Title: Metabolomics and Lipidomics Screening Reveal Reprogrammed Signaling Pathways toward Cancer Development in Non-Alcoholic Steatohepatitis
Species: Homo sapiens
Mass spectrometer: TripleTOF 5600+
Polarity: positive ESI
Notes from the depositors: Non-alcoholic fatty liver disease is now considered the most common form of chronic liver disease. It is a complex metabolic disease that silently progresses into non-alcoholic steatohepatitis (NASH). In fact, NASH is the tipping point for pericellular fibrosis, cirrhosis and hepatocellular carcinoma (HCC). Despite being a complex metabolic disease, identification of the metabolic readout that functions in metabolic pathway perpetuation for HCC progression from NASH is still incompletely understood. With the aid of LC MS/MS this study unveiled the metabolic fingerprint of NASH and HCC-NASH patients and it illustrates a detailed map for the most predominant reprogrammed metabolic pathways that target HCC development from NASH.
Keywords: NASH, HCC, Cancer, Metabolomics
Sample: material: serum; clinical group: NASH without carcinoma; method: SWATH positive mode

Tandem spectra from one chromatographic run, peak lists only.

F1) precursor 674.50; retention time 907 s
BEGIN PEAKS
341.0193 / 323
355.0666 / 285
409.1701 / 298
429.0869 / 446
430.0917 / 281
443.3297 / 268
448.3214 / 1000
466.3358 / 412
481.1307 / 314
484.3448 / 761
507.3186 / 277
651.3661 / 323
653.3435 / 273
654.1270 / 283
657.3277 / 581
659.3333 / 265
660.3731 / 777
661.3721 / 583
662.3781 / 470
664.4235 / 307
667.3029 / 266
668.4285 / 276
END PEAKS

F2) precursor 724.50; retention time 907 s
BEGIN PEAKS
409.1661 / 902
425.1371 / 681
701.3495 / 968
702.0876 / 424
702.3713 / 518
704.4120 / 544
705.1286 / 517
707.4793 / 424
708.4130 / 518
709.3976 / 545
711.3668 / 545
712.3959 / 1000
713.2708 / 573
713.4085 / 664
715.3526 / 523
716.4387 / 521
717.3406 / 500
718.3513 / 429
719.3295 / 865
720.3027 / 622
721.3321 / 692
724.5063 / 383
END PEAKS

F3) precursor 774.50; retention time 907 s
BEGIN PEAKS
120.0801 / 167
184.0712 / 690
367.1786 / 165
409.1608 / 706
410.1727 / 188
425.1341 / 314
752.2715 / 205
756.4534 / 273
758.2307 / 197
758.5592 / 1000
759.1987 / 171
759.3784 / 162
759.5571 / 530
760.5755 / 480
761.3373 / 205
762.0640 / 170
764.4780 / 248
765.3309 / 206
767.4760 / 163
768.4802 / 181
770.3708 / 222
770.4794 / 155
END PEAKS

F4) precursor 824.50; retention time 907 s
BEGIN PEAKS
120.0797 / 197
136.0735 / 225
416.2105 / 366
425.1305 / 1000
426.1466 / 211
427.1288 / 242
628.3384 / 159
684.3523 / 220
702.3410 / 175
800.5162 / 170
801.3315 / 171
807.4152 / 189
808.6059 / 249
810.3947 / 180
811.2832 / 163
812.4530 / 223
815.4179 / 172
817.3938 / 156
818.4216 / 319
820.0850 / 156
820.4023 / 225
822.5347 / 260
END PEAKS

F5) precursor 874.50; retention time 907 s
BEGIN PEAKS
120.0801 / 1000
136.0743 / 469
416.2154 / 977
475.1526 / 590
684.3492 / 505
702.3488 / 738
829.7615 / 521
850.4920 / 527
853.4597 / 715
855.0203 / 526
855.4218 / 546
855.5603 / 604
857.4745 / 532
857.8912 / 817
859.4562 / 492
861.2702 / 453
864.0004 / 475
864.4930 / 440
868.1175 / 629
871.7683 / 551
872.6399 / 766
872.7357 / 499
END PEAKS

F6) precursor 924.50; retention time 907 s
BEGIN PEAKS
120.0798 / 602
136.0766 / 431
248.1269 / 272
398.2023 / 453
416.2141 / 1000
417.2127 / 301
538.2521 / 269
627.3055 / 288
702.3305 / 531
703.3421 / 272
903.5099 / 259
909.2438 / 346
912.2800 / 290
915.3494 / 327
917.5283 / 301
918.4420 / 329
919.4897 / 328
919.9730 / 272
920.3580 / 310
920.8479 / 300
921.4682 / 253
922.2761 / 329
END PEAKS

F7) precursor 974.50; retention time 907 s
BEGIN PEAKS
120.0812 / 325
136.0769 / 257
147.0778 / 159
248.1271 / 260
398.2003 / 297
416.2154 / 1000
416.3135 / 144
417.2221 / 190
645.3258 / 175
684.3264 / 202
702.3430 / 539
740.3017 / 181
798.4146 / 157
945.4838 / 155
966.6279 / 194
966.8719 / 144
968.1586 / 152
969.3234 / 157
970.7497 / 206
971.4162 / 181
971.9570 / 186
974.5118 / 203
END PEAKS

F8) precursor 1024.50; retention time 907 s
BEGIN PEAKS
120.0827 / 204
136.0762 / 232
147.0777 / 232
248.1276 / 330
288.1560 / 171
398.2037 / 188
416.2168 / 1000
417.2185 / 279
556.2794 / 163
645.3248 / 170
684.3257 / 229
702.3383 / 572
703.3444 / 281
740.3197 / 266
815.4210 / 187
1005.2638 / 145
1006.2750 / 142
1020.8238 / 154
END PEAKS

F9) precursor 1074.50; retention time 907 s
BEGIN PEAKS
120.0810 / 179
147.0753 / 184
248.1254 / 322
288.1543 / 174
398.1994 / 186
416.2143 / 1000
417.2149 / 207
529.2635 / 172
684.3304 / 167
702.3356 / 531
703.3650 / 165
815.4374 / 177
1051.4802 / 156
1051.7074 / 182
1056.0165 / 171
1061.0717 / 192
1062.1833 / 152
1063.1606 / 178
1065.5763 / 168
1069.2167 / 178
1071.9763 / 182
1072.8059 / 152
END PEAKS

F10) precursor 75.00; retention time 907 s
BEGIN PEAKS
53.0015 / 123
53.0387 / 25
57.0351 / 30
57.0591 / 31
58.9954 / 32
59.0506 / 1000
60.0496 / 63
60.0731 / 42
61.0293 / 95
61.0389 / 21
62.0161 / 32
65.0324 / 32
67.9886 / 22
69.0448 / 168
70.0648 / 34
72.0809 / 80
END PEAKS

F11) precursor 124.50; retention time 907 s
BEGIN PEAKS
58.0279 / 88
58.0635 / 780
59.0476 / 330
59.0714 / 170
61.0272 / 116
65.0376 / 201
67.0539 / 96
72.0804 / 156
73.0637 / 167
77.0358 / 89
80.0478 / 95
85.0673 / 108
91.0523 / 198
103.0546 / 83
106.0648 / 170
109.0140 / 99
110.0375 / 99
114.0854 / 177
118.0851 / 1000
119.0893 / 105
121.0287 / 243
122.0966 / 144
END PEAKS

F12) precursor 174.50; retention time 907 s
BEGIN PEAKS
65.0374 / 101
105.0702 / 107
107.0479 / 101
115.0544 / 116
116.0563 / 105
117.0639 / 86
135.0438 / 178
141.0709 / 182
149.0219 / 499
150.0266 / 102
152.0630 / 128
153.0666 / 86
158.1494 / 473
159.1539 / 127
162.1108 / 92
163.0400 / 125
163.1283 / 90
164.0517 / 88
165.0700 / 919
166.0761 / 1000
167.0797 / 108
170.0932 / 158
END PEAKS

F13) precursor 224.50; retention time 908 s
BEGIN PEAKS
69.0707 / 168
73.0656 / 149
77.0393 / 206
81.0696 / 160
91.0548 / 209
93.0692 / 224
95.0850 / 153
119.0857 / 205
121.0282 / 146
129.0701 / 150
145.1012 / 155
149.0243 / 1000
153.0702 / 180
159.0645 / 255
177.0526 / 175
177.1293 / 283
203.1425 / 149
205.1593 / 758
207.1586 / 150
209.1551 / 156
219.1724 / 242
220.1829 / 227
END PEAKS

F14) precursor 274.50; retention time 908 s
BEGIN PEAKS
57.0693 / 36
115.0521 / 38
119.0856 / 21
121.0259 / 41
135.0437 / 39
143.0477 / 42
149.0226 / 1000
150.0263 / 81
165.0688 / 28
166.0765 / 52
171.0428 / 36
173.0586 / 25
181.1018 / 146
182.1054 / 22
201.0521 / 248
202.0572 / 34
205.0848 / 67
209.1218 / 28
254.2440 / 24
256.3004 / 162
257.3015 / 26
266.1580 / 24
END PEAKS

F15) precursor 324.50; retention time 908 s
BEGIN PEAKS
112.8948 / 235
119.0511 / 154
157.1032 / 165
191.1783 / 199
209.1184 / 308
237.1107 / 459
239.1494 / 160
277.2133 / 376
279.2301 / 156
287.2086 / 287
293.1775 / 156
303.2331 / 295
311.1869 / 338
312.3274 / 1000
313.2262 / 196
313.3280 / 168
314.3442 / 861
315.3419 / 195
317.1121 / 156
317.1628 / 173
318.2750 / 190
320.2935 / 180
END PEAKS

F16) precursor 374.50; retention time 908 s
BEGIN PEAKS
105.0711 / 1000
106.0740 / 117
119.0499 / 99
121.0651 / 168
129.0549 / 100
149.0225 / 285
266.9977 / 92
267.1246 / 99
351.1497 / 89
351.1903 / 386
352.1905 / 106
353.2233 / 158
354.2436 / 154
355.0694 / 88
355.1996 / 180
356.2776 / 149
358.2277 / 216
359.2194 / 109
365.1609 / 139
367.1818 / 304
369.2065 / 101
371.1888 / 86
END PEAKS

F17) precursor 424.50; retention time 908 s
BEGIN PEAKS
105.0704 / 238
119.0845 / 95
121.0652 / 213
121.1004 / 95
135.1164 / 80
149.1308 / 163
205.1952 / 160
267.1228 / 196
285.1360 / 95
323.2713 / 293
341.1960 / 126
341.2806 / 192
387.1798 / 549
388.1821 / 183
409.1621 / 630
410.1646 / 188
415.2049 / 115
416.3151 / 1000
417.1972 / 74
417.3182 / 373
419.2372 / 141
421.2208 / 135
END PEAKS

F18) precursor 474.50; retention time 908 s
BEGIN PEAKS
147.0645 / 147
281.0503 / 113
341.0166 / 405
343.0207 / 139
369.1264 / 144
416.3166 / 290
429.0879 / 208
445.1180 / 290
446.1190 / 148
453.1678 / 923
454.1670 / 269
454.2684 / 283
455.2793 / 149
458.3500 / 1000
459.1884 / 220
459.3528 / 345
460.3553 / 121
461.2658 / 158
462.1614 / 147
463.2563 / 130
467.3003 / 133
469.2747 / 119
END PEAKS

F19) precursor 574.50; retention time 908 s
BEGIN PEAKS
174.8848 / 457
359.2888 / 1000
454.2685 / 499
551.2590 / 454
551.3113 / 334
552.3351 / 464
553.3121 / 391
554.2597 / 325
557.3297 / 412
558.3166 / 280
559.3057 / 456
560.3055 / 326
561.2405 / 490
561.3162 / 479
562.2371 / 347
563.2283 / 391
563.3190 / 698
563.3904 / 272
564.3271 / 895
565.3016 / 349
570.3698 / 307
571.3002 / 450
END PEAKS

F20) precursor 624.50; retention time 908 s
BEGIN PEAKS
221.0830 / 205
281.0520 / 171
299.1353 / 186
355.0688 / 976
356.0718 / 315
357.0704 / 170
400.9820 / 175
475.1436 / 187
603.2556 / 152
603.3217 / 161
607.3322 / 226
610.1846 / 1000
611.1766 / 370
611.2772 / 262
612.1771 / 586
613.1915 / 395
613.2991 / 222
616.1684 / 153
616.4291 / 163
617.3151 / 179
621.3857 / 213
622.3563 / 144
END PEAKS

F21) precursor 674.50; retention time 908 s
BEGIN PEAKS
304.2329 / 521
429.0850 / 654
441.3149 / 417
448.3231 / 933
466.3322 / 856
481.1407 / 413
484.3452 / 1000
522.2962 / 441
651.3975 / 409
652.3629 / 564
654.3879 / 439
655.3605 / 592
657.3334 / 751
658.3667 / 509
659.3204 / 424
660.3790 / 910
661.3698 / 725
662.3317 / 583
663.4305 / 396
664.3146 / 571
669.2588 / 471
671.3478 / 558
END PEAKS

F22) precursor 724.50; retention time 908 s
BEGIN PEAKS
349.1389 / 503
409.1638 / 545
425.1380 / 1000
426.1391 / 470
536.3719 / 367
697.3651 / 290
701.3321 / 312
702.0734 / 292
702.4291 / 472
703.4396 / 348
704.9861 / 328
705.4243 / 440
706.3177 / 790
707.2978 / 369
708.3978 / 385
710.2341 / 292
711.3499 / 405
712.3880 / 551
716.2459 / 371
717.3694 / 389
719.3359 / 517
721.3864 / 405
END PEAKS

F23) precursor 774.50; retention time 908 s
BEGIN PEAKS
120.0799 / 106
184.0731 / 344
409.1609 / 330
410.1672 / 121
425.1504 / 148
751.2955 / 114
754.4387 / 105
755.4666 / 91
756.4561 / 124
758.2231 / 316
758.5647 / 1000
759.2308 / 248
759.5693 / 403
760.2045 / 189
760.5803 / 308
761.2042 / 152
761.5753 / 189
763.3569 / 143
768.2804 / 110
768.4595 / 88
769.4562 / 92
771.3174 / 92
END PEAKS

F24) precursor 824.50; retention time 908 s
BEGIN PEAKS
120.0795 / 247
136.0748 / 179
147.0748 / 134
416.2116 / 288
425.1350 / 1000
426.1354 / 192
475.1423 / 112
702.3438 / 151
703.3424 / 132
781.4244 / 128
799.4625 / 120
801.3286 / 131
802.3214 / 121
802.5043 / 116
807.0526 / 111
813.4152 / 111
813.5126 / 116
815.4185 / 183
817.3464 / 219
818.5314 / 147
820.3229 / 142
822.3157 / 122
END PEAKS

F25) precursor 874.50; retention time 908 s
BEGIN PEAKS
120.0804 / 833
136.0752 / 565
248.1241 / 413
416.2116 / 1000
417.2164 / 414
544.2711 / 423
687.3359 / 362
703.3347 / 396
839.5013 / 400
850.2354 / 372
852.4478 / 390
855.4483 / 560
856.4287 / 390
856.6617 / 422
859.2699 / 659
860.3255 / 501
860.8242 / 595
862.3011 / 374
862.4429 / 488
863.9810 / 378
867.6443 / 441
871.0458 / 378
END PEAKS

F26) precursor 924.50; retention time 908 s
BEGIN PEAKS
120.0825 / 678
136.0762 / 343
248.1280 / 309
398.2201 / 374
416.2152 / 1000
416.3176 / 331
455.2213 / 326
544.2876 / 309
694.3823 / 336
702.3540 / 791
901.3197 / 344
908.2780 / 345
911.6787 / 334
912.1721 / 333
913.1428 / 564
915.4836 / 322
916.1806 / 334
917.8867 / 410
919.8339 / 513
920.2670 / 398
921.4784 / 463
921.8106 / 412
END PEAKS

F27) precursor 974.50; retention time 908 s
BEGIN PEAKS
120.0807 / 253
136.0760 / 238
147.0769 / 188
248.1258 / 273
398.2015 / 227
416.2125 / 1000
417.2166 / 231
556.2760 / 163
645.3195 / 183
684.3159 / 167
702.3373 / 537
703.3456 / 187
921.4327 / 150
944.4768 / 178
957.9423 / 154
963.9962 / 155
964.4254 / 172
969.5131 / 189
971.1566 / 198
971.4545 / 221
971.9512 / 151
972.0695 / 151
END PEAKS

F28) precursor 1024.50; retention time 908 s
BEGIN PEAKS
120.0809 / 229
136.0764 / 161
147.0771 / 156
248.1233 / 257
288.1538 / 157
398.2025 / 166
416.2133 / 1000
417.2195 / 201
684.3406 / 158
702.3396 / 411
815.4158 / 149
987.5306 / 147
1005.3806 / 140
1006.7518 / 153
1008.4477 / 183
1009.5560 / 136
1009.9561 / 153
1010.5605 / 200
1012.8187 / 157
1017.1949 / 200
1018.2506 / 180
1020.9814 / 166
END PEAKS

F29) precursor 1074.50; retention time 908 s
BEGIN PEAKS
120.0798 / 239
136.0768 / 189
248.1275 / 263
398.2030 / 248
416.2148 / 1000
417.2206 / 265
544.2806 / 186
702.3425 / 474
703.3458 / 303
815.4279 / 191
1043.5764 / 189
1050.7605 / 242
1051.5063 / 211
1051.8340 / 201
1053.5326 / 185
1056.5768 / 217
1058.1071 / 195
1058.7220 / 191
1060.0997 / 249
1064.8566 / 202
1067.3892 / 233
1072.8447 / 187
END PEAKS

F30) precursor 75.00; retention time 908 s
BEGIN PEAKS
53.0018 / 114
53.0376 / 49
55.0470 / 33
56.0495 / 50
57.0345 / 42
57.0540 / 34
59.0501 / 1000
60.0521 / 80
60.0828 / 43
61.0273 / 76
67.0485 / 36
69.0440 / 163
70.0498 / 28
70.0670 / 56
72.0824 / 38
73.0623 / 29
END PEAKS
